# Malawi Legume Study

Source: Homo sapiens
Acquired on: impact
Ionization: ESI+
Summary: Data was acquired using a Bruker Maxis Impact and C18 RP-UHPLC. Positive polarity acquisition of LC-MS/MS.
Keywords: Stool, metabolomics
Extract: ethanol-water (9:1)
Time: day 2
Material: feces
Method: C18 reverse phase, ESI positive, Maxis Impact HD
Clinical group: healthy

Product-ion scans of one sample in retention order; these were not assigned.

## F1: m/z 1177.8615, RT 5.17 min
major: m/z 357.2732	358.2764	785.5778	786.5816
minor: m/z 175.1457	181.1199	195.1349	201.1608	215.1763	247.1650	275.1958	339.2630	359.2788	375.2829	376.2859	393.2933	749.5582	787.5847

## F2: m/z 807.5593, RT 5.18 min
major: m/z 357.2728	358.2757	415.2745	416.2776	433.2838	449.2500
minor: m/z 275.1948	375.2832	413.2306	417.2786	431.2409	434.2910	450.2547	467.2619	590.9022	787.5047	805.5138	807.5565

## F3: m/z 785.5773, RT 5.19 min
major: m/z 357.2731	358.2762	375.2830
minor: m/z 135.1146	149.1300	161.1301	175.1456	195.1345	201.1607	215.1763	221.1504	247.1660	275.1961	339.2625	359.2797	376.2866	393.2930	785.5780

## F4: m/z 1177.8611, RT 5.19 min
major: m/z 357.2727	358.2760	785.5769	786.5809
minor: m/z 175.1451	195.1347	215.1760	243.2059	247.1657	275.1960	339.2625	359.2791	375.2831	376.2862	393.2925	749.5575	767.5652	787.5840

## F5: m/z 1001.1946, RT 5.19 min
major: m/z 357.2731	358.2772	415.2752	431.2380	449.2490	611.4166	611.9186	795.5464	804.5549	805.0551	805.5186
minor: m/z 416.2786	433.2831	450.2563	612.4250	786.5399	796.0479	841.5323

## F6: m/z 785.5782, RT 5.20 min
major: m/z 357.2733	358.2767
minor: m/z 135.1147	147.1153	149.1308	161.1300	175.1455	181.1195	195.1350	201.1605	215.1765	247.1654	275.1967	339.2632	359.2802	375.2830	376.2869	785.5777

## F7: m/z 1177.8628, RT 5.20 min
major: m/z 357.2733	358.2769	785.5780	786.5815
minor: m/z 175.1450	181.1204	195.1346	215.1768	243.2089	247.1655	275.1965	339.2630	359.2795	375.2831	376.2863	393.2920	749.5582	787.5858

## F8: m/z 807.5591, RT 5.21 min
major: m/z 357.2732	415.2752	416.2786	433.2850	449.2516
minor: m/z 275.1963	358.2768	413.2273	417.2803	431.2388	434.2888	450.2531	467.2604	599.3970	787.5045	788.5146	805.5165	807.5581

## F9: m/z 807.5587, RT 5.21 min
major: m/z 357.2740	415.2763	416.2798	433.2846
minor: m/z 149.1320	358.2760	413.2326	417.2816	431.2432	432.2524	434.2877	449.2494	450.2533	599.4055	611.9221	787.5020	805.5099	807.5628

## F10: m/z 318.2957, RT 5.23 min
major: m/z 81.0720	95.0855	282.2723	318.2989
minor: m/z 90.0578	97.0874	110.0594	144.0982	149.0653	166.0297	257.2613	276.1440	279.2596	297.3643	300.2899	301.3043	306.1514	312.3678

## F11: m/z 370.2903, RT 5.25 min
major: m/z 85.0269	356.2084	370.2884
minor: m/z 99.0804	121.0997	123.0780	136.9318	144.1012	145.1040	206.1089	208.1732	268.2611	298.0155	311.2103	323.2044	353.2527	355.2624	368.2764

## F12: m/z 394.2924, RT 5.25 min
major: m/z 85.0270	392.2698	394.2867
minor: m/z 81.0713	93.0697	133.1005	144.1025	183.0624	185.1287	224.1237	231.1762	235.1350	285.0970	305.2923	319.1939	325.9145	357.2740	375.1139

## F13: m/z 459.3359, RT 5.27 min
major: m/z 357.2684	459.3384
minor: m/z 144.1100	163.0548	175.0392	176.0841	197.0739	204.1807	238.2179	379.2074	403.2587	421.8358	439.0378	439.3164	447.2390	449.2218	456.2793	457.3459

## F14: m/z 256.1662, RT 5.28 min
major: m/z 203.1049	206.1106	215.1177	224.1221	233.1282	238.1544	247.1574	256.1671
minor: m/z 197.1087	199.0630	210.1365	213.1541	215.0872	216.1212	220.1460	225.1436	229.1498	245.1383

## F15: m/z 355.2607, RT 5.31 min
major: m/z 85.0271	119.0811	135.1212	139.1131	147.1182	149.1285	161.1285	175.1473	176.1317	203.1792	209.1551	215.1778	233.1334	275.1917	316.8910	325.7167	338.2969	339.2664

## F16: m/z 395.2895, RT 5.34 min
major: m/z 395.2876
minor: m/z 83.0454	105.0672	111.0442	119.0847	133.0927	144.1024	145.1002	147.1152	156.0775	159.1149	175.1075	214.0286	221.0197	259.1599	289.0867	359.2824	383.3244

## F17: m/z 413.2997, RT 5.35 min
major: m/z 133.0630	395.2903	396.2904	397.2986	413.2964
minor: m/z 113.0577	121.0980	145.0977	147.1169	159.1153	186.1308	199.1499	213.1585	227.1755	239.1739	241.1921	301.2115	395.2404

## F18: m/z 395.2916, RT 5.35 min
major: m/z 121.0975	147.1126	157.0472	159.1205	171.1154	199.1542	213.1623	303.1745	393.2979	395.2957
minor: m/z 85.0270	107.0846	115.0719	146.1136	303.9456	326.1014	354.2021	375.2982

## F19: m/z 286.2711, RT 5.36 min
major: m/z 256.2581	286.2710
minor: m/z 90.9809	95.0871	114.0398	159.0695	174.9603	201.0400	235.1663	238.2487	245.0701	246.1424	253.1456	262.1467	262.8277	268.2556	269.2690	270.2788

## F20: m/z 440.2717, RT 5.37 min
major: m/z 85.0314	299.2541	300.2590	438.1916	438.3115
minor: m/z 144.0966	147.0782	159.9543	169.0911	207.2121	266.0815	306.7940	338.2086	362.6757	386.9555	389.7570	411.6724	438.3906

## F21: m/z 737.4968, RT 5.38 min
major: m/z 737.4932
minor: m/z 211.0651	221.1254	222.1241	242.0316	267.1834	291.0226	303.1471	341.3045	349.1368	366.8485	437.1783	495.9778	628.8127	676.0023	712.6602	735.2488	735.5466

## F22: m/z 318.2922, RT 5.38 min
major: m/z 270.2795	282.2778	300.2826	318.2920
minor: m/z 83.0498	87.0426	97.0975	124.0817	205.1058	219.0172	226.0846	226.1380	229.1284	240.2606	260.8626	283.2727	299.2465	303.2721

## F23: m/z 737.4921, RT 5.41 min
major: m/z 737.4921
minor: m/z 135.0023	155.0001	172.9494	176.1387	223.9990	282.2754	354.1516	380.0735	387.2362	422.2509	465.2545	493.2729	563.3591	640.6845	642.0672	690.3588	724.2078

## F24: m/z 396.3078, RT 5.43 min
major: m/z 85.0263	394.2866	396.3046
minor: m/z 83.0837	85.0051	93.0676	97.9873	159.1154	213.1110	217.1945	253.1355	265.0747	313.7083	317.2351	337.1104	377.1522	379.2954	393.1041

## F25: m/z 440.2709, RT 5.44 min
major: m/z 299.2552	300.2627
minor: m/z 95.0852	149.1323	169.1216	216.0582	243.2260	268.2579	301.2596	334.6549	378.3306	383.3305	384.3276	393.3570	405.0047	417.1896	438.3112	438.3443

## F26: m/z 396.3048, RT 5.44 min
major: m/z 85.0262	394.2862	396.3045
minor: m/z 95.0839	99.9860	129.0882	165.1658	185.1312	201.1628	237.1131	238.9923	334.2516	339.2125	361.0931	373.2144	377.3952	379.3000	394.2096

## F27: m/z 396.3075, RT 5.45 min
major: m/z 85.0262	394.2964	396.3059
minor: m/z 90.9763	109.0989	112.0885	121.0911	124.0404	125.0660	144.0995	171.1112	179.1033	210.1762	336.1602	361.2299	373.2283	384.1172	387.0396

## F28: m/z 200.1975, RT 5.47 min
major: m/z 102.0908	200.1987
minor: m/z 98.9792	103.0919	111.0070	131.9734	137.9681	170.8974	179.1807

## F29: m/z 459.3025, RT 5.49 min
major: m/z 457.3225	459.3019
minor: m/z 152.0845	165.1001	177.1240	179.0668	223.1924	228.9635	238.0928	279.1758	287.1281	331.1607	383.2168	393.1960	405.9946	419.2169	430.7257	453.9120

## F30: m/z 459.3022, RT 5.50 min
major: m/z 459.2979
minor: m/z 85.0290	101.1063	133.1021	165.0932	175.1023	198.1382	209.0527	214.9743	226.9551	247.0755	300.1147	325.8813	395.9310	419.2165	421.0208	423.3162	457.2871

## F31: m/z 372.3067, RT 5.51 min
major: m/z 85.0261	370.2906	372.3065
minor: m/z 81.0673	86.0352	109.1073	194.1103	212.2087	247.2464	249.1903	256.9283	263.1992	264.2657	311.2302	346.8567	356.8503	357.2679	363.2528

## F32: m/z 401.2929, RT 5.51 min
major: m/z 89.0018	121.0986	159.1136	161.1284	190.1660	197.1283	199.1446	200.1511	201.1651	216.9925	328.9206	337.2472	348.1245	369.1581	383.2896	383.3279	384.3049	384.3260

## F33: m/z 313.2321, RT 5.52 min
major: m/z 149.0560	293.2056	313.2301
minor: m/z 85.0276	97.9937	141.1260	173.0937	197.0818	213.1073	226.1740	253.2092	255.2022	264.0504	295.1877	295.2306	304.8493	311.1439	311.2592

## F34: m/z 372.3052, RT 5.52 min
major: m/z 85.0279	370.2899	372.3058
minor: m/z 95.0825	108.0904	137.1311	214.9801	221.2617	269.2610	270.0835	288.1176	311.2321	313.2320	325.0090	330.7611	333.6559	355.2602	370.3635

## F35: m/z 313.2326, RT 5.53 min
major: m/z 149.0575	313.2340
minor: m/z 85.0989	97.0988	150.0624	163.0316	202.0109	207.0314	239.1206	240.0432	244.1355	256.0121	274.7028	285.9338	288.9635	289.0278	294.2292	295.2093

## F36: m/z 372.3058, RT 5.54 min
major: m/z 85.0274	370.2885	372.3075
minor: m/z 99.1140	120.0824	121.1010	184.1198	305.0430	310.1022	313.2252	329.1808	339.1855	348.9992	354.1530	355.2603	355.2965	357.2367	357.3975

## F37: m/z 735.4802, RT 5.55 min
major: m/z 735.4836
minor: m/z 201.9397	280.2877	281.2242	289.1337	327.0212	338.1618	395.2015	398.9709	437.1866	438.1716	439.5255	483.2405	665.5791	694.9767	707.1602	726.0208	733.5737

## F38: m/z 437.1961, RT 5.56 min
major: m/z 268.2599	299.2555	418.3745	422.2705	437.1967
minor: m/z 85.0272	136.1088	141.0748	249.0810	249.7340	313.1251	323.0840	326.2021	331.1870	341.9649	372.7725	419.3819	435.2812

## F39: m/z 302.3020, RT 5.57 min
major: m/z 282.2763	283.2797	302.3029
minor: m/z 81.0673	83.0830	95.0815	97.1009	135.1193	211.2047	252.2661	253.2700	254.2746	264.2674	265.2716	282.2244	284.2880	285.2837	300.2876

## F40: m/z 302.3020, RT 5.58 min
major: m/z 282.2761	283.2794	284.2908	302.3019
minor: m/z 81.0677	83.0838	92.0683	95.0821	252.2641	253.2692	254.2550	254.2807	264.2648	265.2681	266.2779	283.2092	285.2948	300.2880

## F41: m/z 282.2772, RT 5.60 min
major: m/z 282.2758
minor: m/z 90.9781	95.0848	153.1314	167.1411	172.9496	175.0867	192.1717	199.1920	208.1793	228.9731	232.9739	246.9576	252.2687	262.2450	264.2672	265.2026	269.1605

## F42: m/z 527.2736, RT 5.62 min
major: m/z 142.9355
minor: m/z 86.0968	133.1058	155.0134	173.0187	181.0654	184.9860	212.9610	233.0397	271.0226	300.1328	341.2958	342.3034	450.9928	477.0226	489.5497	497.0517	504.0296

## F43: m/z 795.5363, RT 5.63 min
major: m/z 795.5307
minor: m/z 177.1151	220.9345	259.8908	292.8140	337.0836	411.1426	435.1766	487.2240	503.2534	505.9070	522.2776	561.7831	605.8215	748.8203	752.7414	777.0531	793.3575

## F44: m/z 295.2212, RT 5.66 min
major: m/z 181.1555	295.2231
minor: m/z 100.0838	109.1064	116.0680	120.0861	147.0941	149.1329	150.1288	150.9842	217.1046	237.0683	238.1341	238.2247	239.1509	255.1181	273.1358	286.1976

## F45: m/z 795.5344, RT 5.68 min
major: m/z 795.5327
minor: m/z 142.9409	201.0351	272.1568	325.1808	402.0672	427.1880	427.3439	510.2533	517.1140	542.0560	552.5822	606.7247	752.2775	753.9623	772.9315	774.5750	774.9743

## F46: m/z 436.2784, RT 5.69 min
major: m/z 264.2639	299.2576	418.3771	436.2795
minor: m/z 121.0990	165.1318	216.0603	225.2193	291.2767	353.0505	359.3391	369.0788	381.3066	398.4198	399.3255	418.2709	419.3825	422.2609

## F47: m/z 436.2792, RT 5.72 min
major: m/z 299.2552	418.3630	436.2808
minor: m/z 98.9835	142.0264	154.9487	155.0081	161.1296	173.0073	225.0640	264.2665	264.9315	272.0711	282.2763	283.2878	371.1131	418.2629	422.2719

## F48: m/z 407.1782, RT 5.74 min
major: m/z 407.1785
minor: m/z 83.0519	110.0700	140.0652	151.0753	171.1002	177.1207	184.0435	234.1559	244.0357	250.9478	261.0103	263.0599	272.2162	318.3761	320.3052	389.3201	391.3812

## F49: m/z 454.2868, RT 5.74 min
major: m/z 313.2713	314.2754
minor: m/z 93.0691	95.0839	101.0583	130.0060	135.1165	142.9370	172.9999	190.9940	237.1665	312.2525	315.2726	317.0930	336.1848	339.2087	351.1825	434.0266

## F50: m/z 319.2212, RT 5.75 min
major: m/z 301.2067	319.2222
minor: m/z 88.0373	136.9230	163.1412	216.1251	219.1755	237.1422	244.2968	262.9756	275.1163	281.0907	285.1470	289.2174	297.0924	299.2407	303.2344	317.2054

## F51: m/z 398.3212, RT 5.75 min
major: m/z 85.0274	396.2841	396.3125	398.3257
minor: m/z 120.0690	136.0773	147.1098	200.0412	211.1176	237.2168	271.9377	291.2694	297.2101	308.2146	329.2056	337.2357	341.1645	379.3583

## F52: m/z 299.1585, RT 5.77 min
major: m/z 252.2669	254.2811	270.2801	282.2780	283.2839	299.1563
minor: m/z 95.0874	123.0779	133.0616	203.0117	221.2243	225.2258	235.1057	254.1791	279.2284	279.3227	283.2499	284.2924

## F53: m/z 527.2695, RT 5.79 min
major: m/z 142.9381	341.3040
minor: m/z 100.0759	126.0227	144.9379	160.9467	280.1913	314.1840	359.0000	392.2059	399.1392	421.2701	439.2019	445.1638	461.1308	461.4746	467.0813	522.5776

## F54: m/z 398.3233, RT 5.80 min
major: m/z 85.0269	396.3172	398.3209
minor: m/z 97.0647	110.1031	110.9759	149.1303	177.0973	199.1501	235.0199	237.9347	255.0367	319.9541	320.2874	339.2221	339.2507	379.3109	383.3109

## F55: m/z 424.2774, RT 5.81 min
major: m/z 252.2652	422.3211	424.2753
minor: m/z 87.0419	109.0930	145.1283	155.0052	184.0456	253.2661	270.2724	311.2839	350.2434	353.2014	371.9697	404.3582	409.3656	422.1927	422.2778

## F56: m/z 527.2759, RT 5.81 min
major: m/z 142.9369	184.0729	341.3020
minor: m/z 215.9892	227.0749	262.8847	286.8531	339.2818	384.0029	417.6882	422.2766	456.2878	456.6551	471.3250	478.8256	480.9384	485.8879	525.2853

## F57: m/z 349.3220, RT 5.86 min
major: m/z 121.0754	149.1046	331.3048	332.3092	349.3181
minor: m/z 77.0053	133.0996	140.9969	147.0129	193.0494	217.1857	228.8958	232.9115	311.1163	330.2763	331.1849	331.2494	340.1238

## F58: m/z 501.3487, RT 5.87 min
major: m/z 498.2505	499.2881	501.3492
minor: m/z 129.0152	136.9293	170.0788	171.0901	298.8659	314.2884	314.3414	337.2754	394.2425	422.9468	433.1894	457.0118	499.2386	499.3695	499.8243

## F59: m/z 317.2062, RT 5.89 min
major: m/z 149.0576	317.2055
minor: m/z 105.0309	113.0966	123.1141	149.0262	150.0651	166.9389	172.9531	184.0522	246.1197	277.1375	298.3095	299.3058	300.1513	312.9403	314.7121	314.8925

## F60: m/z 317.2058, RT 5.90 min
major: m/z 317.2064
minor: m/z 81.0690	85.0621	97.1007	98.9746	149.0578	150.0626	157.1666	196.9761	227.0098	228.0780	263.2401	270.0954	270.9214	285.3008	292.8463	297.2911	315.3074

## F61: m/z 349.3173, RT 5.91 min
major: m/z 149.1063	150.1093	331.3065	332.3094	349.3153
minor: m/z 97.0986	164.1306	175.9336	217.1917	278.9933	291.2273	293.0552	305.0030	328.1571	329.3296	334.1852	335.0593	343.0060

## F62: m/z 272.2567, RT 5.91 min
major: m/z 272.2552
minor: m/z 85.0999	107.0483	119.0865	127.1475	150.8906	181.1511	195.1047	204.7900	211.2014	214.1175	217.1228	224.0181	224.9322	232.1520	237.0798	253.9342	264.7219

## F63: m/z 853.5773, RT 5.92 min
major: m/z 853.5752
minor: m/z 80.9464	113.9632	130.8687	161.0082	240.1332	377.2623	412.6648	441.2993	454.2892	501.3511	521.2305	716.0399	760.6121	767.8746	772.6178	781.3761	849.6404

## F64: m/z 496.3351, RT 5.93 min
major: m/z 184.0718	496.3368
minor: m/z 83.0874	85.0702	86.0959	101.0694	133.0955	184.0378	185.0722	357.1537	376.7326	384.3285	393.2352	402.8690	439.3126	445.2289	459.2397	493.3332

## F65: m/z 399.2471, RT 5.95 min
major: m/z 85.0266	101.0952	299.1582	337.2026	355.2045	356.2202	397.2869	397.3455
minor: m/z 142.0737	149.0327	199.0732	266.1242	299.1199	300.1600	313.2676	339.2197	356.1078	397.2068

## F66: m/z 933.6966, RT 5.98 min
major: m/z 337.2032	355.2123	635.4504	636.4523
minor: m/z 261.0961	319.1891	338.2055	339.1876	343.2195	355.1564	356.2156	369.1943	373.2216	378.2258	631.4144	632.4074	636.3085	637.4516

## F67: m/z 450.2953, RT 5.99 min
major: m/z 278.2796	313.2732	450.2938
minor: m/z 140.0337	155.0062	173.0180	198.0504	243.1022	279.2823	282.2763	296.2903	351.8955	376.2577	432.2869	432.3917	433.2792	433.3873	448.3420

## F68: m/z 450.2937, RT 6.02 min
major: m/z 278.2822	313.2716	432.2841	450.2934
minor: m/z 97.1047	109.1006	155.0082	173.0181	216.0725	279.2867	282.2747	296.2935	297.2931	376.2556	393.2382	432.3918	436.2732	448.3263

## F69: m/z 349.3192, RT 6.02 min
major: m/z 149.1051	331.3083	349.3186
minor: m/z 125.0680	133.0673	137.1034	150.1103	180.1032	184.0781	187.9314	201.9798	219.0239	247.2024	286.2544	326.0997	332.3179	333.3218	342.7562

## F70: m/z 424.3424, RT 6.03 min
major: m/z 85.0269	424.3371
minor: m/z 83.0808	86.0306	123.1126	146.0883	151.0748	180.1016	182.0794	213.0769	245.2319	252.2655	270.2746	271.2862	355.2173	390.2122	415.7457	422.3329

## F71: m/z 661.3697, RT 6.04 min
major: m/z 661.3662
minor: m/z 118.0915	139.1105	177.1100	210.9366	296.2325	346.8877	350.1298	350.9335	366.2107	368.2439	371.9755	412.4632	524.5000	560.8273	598.2906	623.0496	642.3444

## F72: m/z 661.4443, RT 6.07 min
major: m/z 230.1525	661.4421
minor: m/z 77.0808	136.9185	183.1378	184.0818	184.1012	229.1452	248.1041	256.9730	270.1742	364.1671	423.1822	435.1339	522.5294	524.4937	566.7495	616.0655

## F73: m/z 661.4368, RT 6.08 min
major: m/z 229.1555	278.0035	661.4423
minor: m/z 102.0199	114.0680	115.0687	196.1046	198.0368	291.9587	329.0628	337.1023	437.2178	462.0167	463.1884	492.2860	522.5297	523.4692	587.0762

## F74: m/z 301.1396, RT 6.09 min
major: m/z 283.2821	301.1375
minor: m/z 79.0550	81.0697	84.9635	85.0999	97.0982	111.1177	119.0819	131.9116	167.1625	221.2270	228.9800	245.0766	246.2240	263.2308	275.1483	282.2760
